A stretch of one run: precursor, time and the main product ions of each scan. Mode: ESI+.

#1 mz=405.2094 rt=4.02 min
97.0998:87
101.0651:77
109.0987:63
111.0383:91
127.0806:83
143.0756:81
158.9666:49
175.1029:100
203.0803:84
203.1256:66
217.1432:59
221.0863:56
225.1126:94
227.1334:64
231.1239:64
249.1854:53
251.0813:63
259.1812:70
275.1927:70
302.0067:54
346.2162:86
355.2105:66
361.2569:86
367.1829:96
369.1969:51
370.1219:83
370.2405:66
373.2162:67
382.1622:76
386.2237:67
387.1952:63
388.2095:57
391.2235:61
403.1563:50
403.2079:90
403.2200:83

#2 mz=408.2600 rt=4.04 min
111.0805:78
117.0951:37
123.0767:31
124.0490:31
125.1407:39
129.0558:37
151.1157:35
175.1032:38
189.0971:47
213.1122:47
217.1432:35
218.1492:56
220.1268:30
226.1160:25
231.1302:41
243.1410:43
245.1363:83
268.0213:41
293.1357:25
299.1857:31
307.1833:29
324.1278:27
335.0374:28
347.2150:26
347.2351:27
353.2725:33
355.2220:53
357.2029:37
357.2480:49
364.1836:36
372.2208:44
373.2220:100
374.2395:33
375.1914:39
375.2293:45
391.2389:37

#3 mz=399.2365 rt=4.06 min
81.0736:27
96.0430:27
101.0631:23
121.0998:22
141.0923:31
163.1190:29
165.0491:23
166.0851:24
167.0720:22
173.1554:19
176.1477:25
192.1463:24
193.1231:33
207.0944:33
207.1373:23
217.1257:29
217.1456:27
261.1082:23
265.0969:21
265.1422:26
269.1322:33
281.1340:28
308.8090:21
332.2341:19
333.1624:28
336.9942:29
340.2022:28
363.1714:25
364.2481:26
373.1879:19
380.4038:26
381.1991:30
383.1967:22
396.2490:26
397.2231:28
399.2330:100

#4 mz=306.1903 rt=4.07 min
95.0868:39
101.0591:40
115.1073:29
123.0766:31
125.0895:29
141.0545:32
150.1349:34
163.1240:8
200.1195:45
202.1805:13
223.1187:28
228.1232:26
233.1437:17
235.9691:30
237.1064:39
244.0935:29
245.1561:100
246.1789:12
249.1227:53
253.1646:12
260.1198:12
266.2050:25
287.1591:32
289.2786:26
290.1718:29
290.2192:28
303.0856:27

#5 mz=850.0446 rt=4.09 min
117.0650:45
149.0918:44
193.0817:43
205.0854:43
208.0626:43
211.0918:52
245.9357:41
261.1436:36
266.9289:46
270.1606:42
275.1269:37
280.1750:36
328.1271:44
331.1192:53
357.1241:41
410.1680:43
423.2631:45
424.2780:45
431.9408:39
447.0980:41
447.1610:36
493.2853:60
510.1385:36
535.3025:37
563.9484:47
596.7111:41
606.1935:44
675.9913:40
754.6507:42
785.2917:44
807.9855:100
808.0301:54
822.7574:44
845.9380:40
847.9513:42
850.0428:96

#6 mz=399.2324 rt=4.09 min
83.0527:20
86.0375:25
89.0581:19
106.0760:27
126.0006:25
137.1323:21
139.0736:27
163.1114:17
183.1027:23
187.1095:21
187.1476:21
191.1090:26
194.9369:27
209.1162:23
209.1421:25
229.1362:33
233.1104:23
235.1332:20
238.0656:20
252.9307:19
259.0885:23
281.1308:21
287.1909:21
325.2204:19
326.1783:17
346.2312:14
347.1788:15
360.2490:15
375.1299:16
379.2804:13
383.2034:27
383.2396:19
397.1281:26
397.1876:26
397.2232:14
399.2358:100

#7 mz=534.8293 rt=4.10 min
133.0887:46
138.0207:30
155.0757:37
166.1518:39
188.1116:42
195.0729:45
205.0911:35
213.2038:29
243.1720:41
245.1414:39
249.1479:33
263.1360:47
279.1212:44
279.1511:34
307.1798:36
315.1680:33
320.8436:31
325.1164:27
349.2041:34
360.2452:33
367.1412:40
368.1742:37
373.2111:42
420.2379:29
437.2454:31
443.1638:28
456.1004:31
461.3032:38
478.1574:29
481.3185:35
493.1308:35
497.8657:30
498.3004:29
516.3851:28
528.1697:35
533.2853:100

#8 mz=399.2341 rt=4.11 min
158.9917:36
175.0861:16
191.1034:35
193.0844:23
207.0658:29
210.1581:33
213.1689:50
215.1208:50
219.0633:25
219.1575:23
235.0721:27
239.1249:41
252.0304:34
263.1262:14
264.1107:37
282.1216:35
291.2090:43
330.1792:39
331.1842:45
331.2855:18
343.1198:33
347.2157:36
352.2606:36
356.9399:36
362.9441:62
363.1790:29
363.2282:29
365.1934:53
365.2444:37
367.2477:34
371.2166:30
381.2923:34
383.1422:17
389.2169:36
397.2112:29
399.2313:100

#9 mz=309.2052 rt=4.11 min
97.0685:54
97.1037:35
107.0877:27
125.0963:55
135.0775:40
151.1034:43
152.0776:30
153.0896:29
163.1113:44
175.1071:25
187.1313:26
189.1148:34
199.1336:27
202.1522:34
217.1423:100
225.2230:35
227.1274:31
245.1351:21
246.1456:32
248.8279:34
267.1823:34
273.1651:61
274.1715:34
274.2504:20
275.1692:30
276.2061:15
290.2192:16
291.1812:30
291.2429:20
293.1867:24
293.2105:25
309.2054:23

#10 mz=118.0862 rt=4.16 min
116.1546:14
118.0872:100

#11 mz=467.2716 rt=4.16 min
121.0403:88
139.0508:56
139.1226:72
140.0762:63
140.1162:53
157.0672:64
157.0996:59
161.0813:61
165.1255:53
181.1185:79
183.1171:53
189.1050:60
192.1791:54
203.1395:58
209.1072:73
217.1517:61
233.0766:60
246.1629:62
251.1277:92
256.1080:79
261.1086:56
263.0678:58
271.1641:59
283.1257:78
295.1501:69
316.0292:70
320.1944:70
346.7523:56
377.9491:53
414.2720:61
429.3122:58
445.1195:100
448.2328:71
449.2749:97
450.2622:80
465.1230:62

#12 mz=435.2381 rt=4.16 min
85.0665:27
111.0759:25
117.0734:27
125.0972:29
143.1206:27
146.8740:27
151.8592:21
154.9765:29
157.0847:21
171.1052:21
173.0845:28
175.0947:65
213.1125:73
227.1274:98
231.1234:65
231.1564:26
232.1212:22
245.1367:84
246.1380:29
254.1140:21
272.0782:38
272.1044:25
293.1420:21
319.1545:25
335.1169:26
367.0072:29
369.1583:22
383.2059:24
390.2603:23
401.2159:100
402.2195:43
403.2229:20
419.2314:39
420.2249:24
433.2292:45
435.2432:52

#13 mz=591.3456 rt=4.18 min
81.0359:10
111.0821:9
127.0715:9
133.0884:7
137.0598:7
143.1111:7
159.0642:10
164.1181:9
180.1380:7
181.0490:8
183.1171:7
191.0850:9
192.0765:7
192.0921:8
205.1021:13
218.1048:7
221.1384:13
233.1318:19
234.1381:7
246.0725:8
251.1534:6
253.0947:7
263.0839:8
278.1902:100
278.2422:7
279.1893:36
279.2735:9
299.1217:8
300.2023:8
309.1685:7
327.1263:7
331.1209:10
372.2394:9
383.1144:7
399.2338:7
519.3020:8

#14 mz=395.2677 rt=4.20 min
85.0647:26
109.0737:21
118.0856:100
119.0890:24
161.0940:14
193.1202:18
198.1528:33
212.1743:18
239.0356:24
239.9801:17
242.1963:11
278.1884:13
286.2265:23
290.2698:18
295.0479:15
337.1984:15
339.3629:12
345.2144:12
371.1934:15
373.1454:26
375.2258:19
378.8813:6
381.2182:23
393.1327:5
393.1997:27
393.2481:24

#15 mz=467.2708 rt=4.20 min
85.0611:48
95.0887:40
121.0391:100
121.0997:43
139.9964:47
157.1197:42
175.1465:34
183.1038:37
201.0625:54
227.1273:35
247.0966:45
251.1330:61
275.1925:37
285.1546:44
287.0544:34
293.1456:38
293.1899:49
293.2205:35
307.1467:36
309.0534:50
315.0089:35
331.2020:41
373.2184:41
383.2315:37
387.1917:41
402.2666:39
416.2938:50
423.2545:34
446.7697:47
449.2567:38
449.2871:42
451.2644:38
455.7561:49
465.2559:68
465.2661:51
467.2685:95

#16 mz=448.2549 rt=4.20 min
111.0435:39
121.0997:44
125.0955:100
148.0715:41
149.0941:43
155.0706:33
163.0757:38
169.0856:38
171.0949:41
175.0702:42
187.1039:53
217.1199:38
235.0933:37
243.1222:85
245.1412:37
249.1445:50
251.2009:53
262.1402:44
285.1311:34
287.0612:44
291.0392:34
294.2256:45
295.1538:41
309.1652:37
311.1819:45
351.1456:42
351.1717:37
367.2132:39
371.1627:34
375.2181:36
389.1657:40
413.2944:47
414.2480:36
433.2096:100
433.2519:44
445.2751:41

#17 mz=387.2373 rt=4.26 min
123.0774:88
137.1298:43
143.1040:39
148.1222:57
153.1137:38
171.0988:38
185.1160:47
189.1160:100
195.1393:38
199.1362:34
209.1332:53
223.1290:58
229.1299:34
239.1277:51
241.1918:41
247.0840:42
251.1598:39
251.2071:46
268.1533:53
268.1935:32
282.2448:43
284.2522:39
292.2001:33
297.1824:34
301.2124:38
302.1931:34
307.1550:50
327.1947:42
329.2151:43
349.9545:51
351.2386:44
356.9170:38
359.1438:37
369.1546:36
369.2234:46
370.2287:39

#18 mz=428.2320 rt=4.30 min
114.1070:44
139.0805:51
139.1086:38
159.0993:32
159.1219:39
167.1062:23
193.0428:29
215.1440:25
223.0829:32
229.1038:31
235.0963:24
235.1359:46
239.0355:24
240.0478:31
251.0811:57
257.1304:25
269.1417:47
281.1338:29
288.1501:25
288.6902:40
304.2112:25
308.3792:46
314.1803:33
316.1036:22
332.1904:33
359.2493:55
365.2007:31
368.2271:24
378.2513:26
395.2673:29
399.1308:29
409.1536:29
413.2532:64
413.2896:32
426.2444:25
428.2314:100

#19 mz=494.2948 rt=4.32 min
107.0836:37
129.8451:58
157.0848:52
167.0754:36
173.1397:36
191.0731:64
197.1189:43
210.1552:41
213.1165:50
215.1295:42
227.1453:55
233.1315:54
233.1527:58
264.2495:44
285.1614:36
288.1941:46
303.1790:36
324.6934:64
369.0250:50
398.1109:41
409.0814:34
423.2300:34
439.2968:48
440.2431:52
441.2501:50
453.1838:32
454.7637:34
459.1875:38
459.2612:100
461.2303:38
461.3069:35
462.5248:34
479.2124:38
491.7938:39
492.0848:50
492.1642:32

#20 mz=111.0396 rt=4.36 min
87.0175:66
98.5119:100
98.5706:20
99.5301:60
104.0141:57
107.5222:56

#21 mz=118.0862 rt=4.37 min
103.7183:3
118.0879:100

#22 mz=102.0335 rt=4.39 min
88.0247:100

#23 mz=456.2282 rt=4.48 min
107.0876:85
111.0445:97
132.1773:56
135.0820:76
153.1654:52
154.1165:100
165.1205:76
168.1125:100
183.1334:69
184.0788:24
190.1124:76
193.1505:68
203.1170:51
209.0872:16
218.1255:36
279.1308:60
279.2005:65
284.1617:56
303.1892:20
309.2315:48
315.2735:60
327.1947:56
332.0889:51
419.2843:40
421.2215:55
439.2901:71
439.8550:43
440.1636:53
441.2487:11
454.2675:59
456.2254:87

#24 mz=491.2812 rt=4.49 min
132.9807:6
137.0576:7
159.1119:8
165.0924:6
170.1004:6
189.0887:8
189.1270:7
191.1115:4
213.1164:6
227.1229:6
228.1350:11
245.1329:4
266.0978:6
269.1352:5
275.1232:4
301.1642:6
319.1385:9
321.1281:7
366.9389:5
377.8063:5
378.0961:9
380.2523:6
383.0135:6
386.2220:4
417.2515:4
432.7669:7
442.2263:5
453.2531:6
456.2951:6
457.2340:6
469.0415:5
471.2555:11
475.3089:6
476.2547:4
489.2466:6
491.2816:100

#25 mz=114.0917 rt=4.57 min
83.6588:23
114.0922:100

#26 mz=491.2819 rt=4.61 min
80.9482:4
123.0787:3
143.1061:3
155.0012:3
169.1217:3
181.0837:4
189.1104:3
191.0674:3
209.1101:4
217.1458:3
227.1271:3
244.1366:4
249.1443:4
255.1672:3
259.1616:4
263.1097:4
267.2240:3
277.1447:3
284.1850:3
287.1653:3
293.2407:4
307.1653:4
312.1818:3
323.0938:3
325.1230:3
331.0751:3
345.2362:3
369.9761:3
392.3326:3
398.1580:3
440.8184:4
444.1135:3
447.7573:4
474.1483:4
474.2219:3
491.2840:100

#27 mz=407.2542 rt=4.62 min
95.0839:17
96.0662:22
110.0683:13
121.0412:13
133.9981:15
138.9866:12
139.0505:27
140.0456:15
143.1094:21
149.0478:24
189.1159:17
203.1338:19
205.0793:13
206.1340:12
211.1503:15
217.1370:13
218.1635:15
243.0445:13
243.1561:11
251.2857:16
266.1592:20
293.1760:14
309.2069:16
332.3532:12
342.1405:15
368.2002:13
373.3563:13
387.2436:24
389.2523:16
389.3143:11
390.2602:12
391.7854:13
393.2269:15
405.1860:14
405.2480:18
407.2516:100

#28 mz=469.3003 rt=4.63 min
99.0882:68
131.0773:48
140.0692:56
149.0830:87
151.1130:52
155.1418:65
159.1419:55
173.0950:46
175.0805:65
183.0983:51
191.1306:52
223.1302:52
224.1321:47
225.0735:57
229.1835:55
251.1660:49
265.0706:60
288.0992:46
303.2122:100
303.2513:54
317.1008:58
334.1350:62
340.1907:67
373.2603:54
378.2583:48
390.2170:57
434.2691:49
435.0939:46
435.2388:67
451.2555:51
451.3020:51
452.3034:55
454.1656:56
466.3027:46
467.2277:95
467.2739:66

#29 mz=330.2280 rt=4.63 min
105.0362:25
149.0591:100
149.0793:21
167.0341:38
167.1138:9
191.1059:7
197.1158:40
215.1263:18
250.8479:23
259.1584:28
269.9901:30
293.2100:13
295.2594:21
296.1927:28
301.1467:24
311.1745:20
312.0694:19
312.7968:25
330.2328:25

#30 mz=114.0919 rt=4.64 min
111.6759:30
114.0910:100

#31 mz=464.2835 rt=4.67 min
93.0757:52
133.0631:100
136.0751:43
163.0326:33
189.1107:48
193.0899:41
209.1133:41
217.1461:33
219.0544:28
219.1192:37
231.1295:35
233.1194:44
239.1248:31
244.9017:40
245.1413:34
246.1477:28
249.1164:36
249.1446:41
253.1393:27
259.1844:48
260.1486:38
265.1390:35
296.7819:28
297.1318:39
317.1154:46
336.1189:29
351.0602:36
388.2135:44
411.1790:33
420.7146:38
429.0739:30
429.2445:35
445.2544:42
448.2502:38
462.0932:30
462.2684:72

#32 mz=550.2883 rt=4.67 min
120.9948:46
143.1066:65
145.1207:38
189.0506:60
191.1336:57
219.0691:41
224.8711:39
270.1277:46
277.1617:43
279.0767:50
283.2512:37
297.2101:38
299.1461:44
321.1426:35
331.2203:45
352.1822:53
353.1005:37
369.1970:36
373.9025:35
388.1978:46
389.2600:35
394.9915:47
401.2069:42
415.2321:40
457.2642:40
491.2856:95
507.2494:34
508.2452:40
512.2507:36
523.8336:45
524.2341:39
526.9960:100
547.3153:86
547.3600:41
548.3702:34
550.2906:41

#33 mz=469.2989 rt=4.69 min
93.0662:16
100.0464:14
125.0984:11
131.0712:33
138.0977:16
149.0796:15
155.1455:21
163.1129:14
166.1287:13
167.0858:13
167.1063:13
169.0521:12
212.1600:10
224.9576:14
229.1804:100
229.2294:14
230.1846:11
243.0883:10
285.1682:15
303.2167:44
304.2160:28
324.2495:13
326.2536:13
334.2119:13
349.2226:15
358.1690:14
359.2402:17
377.2492:10
413.2010:11
433.2759:20
435.2083:16
451.2917:35
452.2892:13
459.1962:12
466.7629:14
466.9562:11

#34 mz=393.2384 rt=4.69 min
101.0611:39
125.0962:44
131.0827:38
142.1000:23
149.0238:34
169.0573:21
169.0883:25
181.1589:23
203.0350:46
222.0006:34
228.0932:38
253.1456:27
255.2152:23
262.1500:27
274.1648:36
277.2180:33
279.2838:39
283.2178:43
295.2325:31
312.2877:23
317.1296:30
320.2099:53
321.2459:28
330.2550:33
347.1898:32
357.1328:37
361.2343:37
373.1495:31
373.2340:25
374.1678:33
375.2200:51
375.2530:34
376.2240:34
376.2780:23
391.2078:24
393.2415:100

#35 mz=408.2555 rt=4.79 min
93.0718:44
113.0604:58
119.0846:33
125.0961:48
131.0871:36
139.0512:100
151.1082:35
151.1473:35
157.0848:46
175.0386:40
193.1202:99
201.1499:42
209.0815:41
237.1828:32
242.1870:42
242.9455:50
247.1340:34
258.1579:42
277.1813:43
281.9444:35
296.9529:17
302.8708:45
305.0023:33
321.1673:32
333.2057:42
341.8025:65
365.0564:58
375.1526:29
375.2103:100
380.8689:48
385.1602:19
389.2343:36
390.2409:36
406.2234:30
406.2715:41
408.2557:85

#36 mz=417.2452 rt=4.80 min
100.0503:21
125.0605:17
135.0773:17
149.1255:24
150.0982:25
175.1069:16
181.0517:12
182.0991:11
187.1093:16
189.1761:22
195.1726:13
205.1221:23
215.1352:15
227.1246:20
268.2065:16
270.0948:22
301.7060:2
347.2449:11
353.1823:18
356.8981:15
371.1932:18
388.2640:28
401.2343:19
414.1588:21
415.2397:19
415.3248:13
417.2412:100

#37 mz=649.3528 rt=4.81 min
89.0598:61
95.0848:62
102.0659:100
113.0646:53
125.0960:42
133.0816:47
177.1168:63
189.1105:42
193.1256:44
194.0744:47
221.1342:98
227.1302:52
234.0823:41
265.1581:56
287.9442:43
289.1666:50
295.1946:40
295.6867:58
325.1661:47
405.2582:49
411.1906:47
415.0939:41
471.7102:46
475.2573:56
536.3739:54
552.1324:49
565.3694:46
573.2336:58
581.3535:53
581.8233:49
590.9310:42
595.3658:42
596.3412:44
605.1652:42
633.3512:63
647.3673:67

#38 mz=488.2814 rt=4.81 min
95.0441:22
103.0794:25
121.1325:22
122.0795:22
124.1174:23
135.1166:26
140.0527:22
209.1188:20
210.1233:23
219.1748:23
221.1186:26
227.1275:100
233.1677:26
243.1190:21
245.1355:47
259.1777:20
270.2353:22
283.1472:26
283.2007:34
300.1162:22
300.8640:21
303.2064:20
346.1234:33
365.1664:23
410.3284:20
423.8843:28
425.1499:22
450.2301:22
451.2290:25
453.2583:38
454.2417:20
454.3225:22
469.3210:22
470.2736:25
472.2328:27
472.2630:26

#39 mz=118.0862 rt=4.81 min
77.0490:26
83.1795:13
93.9869:25
95.5098:24
118.0880:100

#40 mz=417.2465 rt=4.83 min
80.9501:10
119.0867:13
121.0384:15
149.0212:15
176.1159:11
180.0607:16
183.1360:9
197.1382:13
202.1293:11
215.0594:12
215.1264:13
219.1425:13
227.1272:7
231.1716:8
240.2233:11
240.2479:12
266.1820:9
281.2437:16
291.1916:10
297.2406:17
301.2883:10
302.2863:12
308.2046:15
326.3932:9
332.1758:10
352.1408:11
355.2401:9
360.3540:7
398.2574:9
398.8606:9
400.2474:11
415.3774:7
417.2458:100

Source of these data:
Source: Homo sapiens
Mass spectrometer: maXis
Clinical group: healthy
Method: C18 positive ESI, maXis Q-TOF
Material: skin swab, Arm
Treatment: common beauty products applied
Time: week 5.5
Dataset: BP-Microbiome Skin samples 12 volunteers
